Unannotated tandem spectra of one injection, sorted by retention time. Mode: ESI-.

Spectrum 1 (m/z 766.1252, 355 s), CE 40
78.959 4
96.961 5
96.970 7
198.918 1
201.072 52
202.053 2
202.079 100
203.087 100
216.929 2
219.081 3
398.669 1
593.574 1
606.929 2

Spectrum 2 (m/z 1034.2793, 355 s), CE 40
78.959 5
96.961 3
96.969 3
106.934 1
108.083 1
122.986 2
201.071 55
202.079 97
202.978 2
203.031 1
203.087 100
219.082 3
565.057 2

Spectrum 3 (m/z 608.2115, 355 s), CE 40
59.014 1
78.959 2
122.986 2
201.071 49
202.079 91
203.087 100
219.082 2
233.196 1
237.081 1

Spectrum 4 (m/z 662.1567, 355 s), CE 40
78.959 3
201.071 60
201.096 2
202.079 100
202.978 1
203.087 100
219.082 4
249.202 1
272.088 2
407.006 1
480.154 2

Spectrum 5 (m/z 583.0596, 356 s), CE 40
78.959 4
93.997 1
96.961 4
96.970 5
201.071 51
202.053 3
202.057 1
202.079 91
202.157 1
203.087 100
219.082 2
259.300 1

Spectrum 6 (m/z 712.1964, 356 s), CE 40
122.986 2
201.071 50
202.079 95
202.978 2
203.087 100
219.082 3

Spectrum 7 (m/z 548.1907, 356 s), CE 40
122.986 2
201.072 52
202.053 2
202.079 95
202.114 2
202.976 2
203.087 100
219.082 3
239.943 1
511.485 1

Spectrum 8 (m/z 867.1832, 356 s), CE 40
96.960 3
201.072 49
202.053 2
202.079 92
203.087 100
219.081 2
681.122 1

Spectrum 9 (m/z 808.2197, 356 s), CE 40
78.959 5
134.911 1
201.032 2
201.072 53
202.054 2
202.079 98
203.087 100
219.081 3
259.022 7
474.194 1

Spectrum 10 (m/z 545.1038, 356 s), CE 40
78.959 2
122.985 2
201.071 50
201.096 2
202.079 95
203.087 100
203.965 1
219.082 3
291.016 2
451.336 1

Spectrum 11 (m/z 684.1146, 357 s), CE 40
96.960 7
96.968 1
110.976 2
201.072 49
201.096 2
202.053 2
202.079 99
203.087 100
203.122 2
217.175 1
219.082 2
337.184 1
372.228 1
433.305 1

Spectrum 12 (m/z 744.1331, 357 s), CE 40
50.009 1
96.960 28
102.097 1
104.100 1
194.929 3
201.071 49
202.079 100
203.087 97
219.083 4
280.027 2
377.994 2

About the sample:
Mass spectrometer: Thermo Orbitrap Exploris 120
Run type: pooled QC
Run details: chromatography: HILIC; Premier ZHILIC column (2.1 × 100 mm, 1.7 μm); material: Colon
Data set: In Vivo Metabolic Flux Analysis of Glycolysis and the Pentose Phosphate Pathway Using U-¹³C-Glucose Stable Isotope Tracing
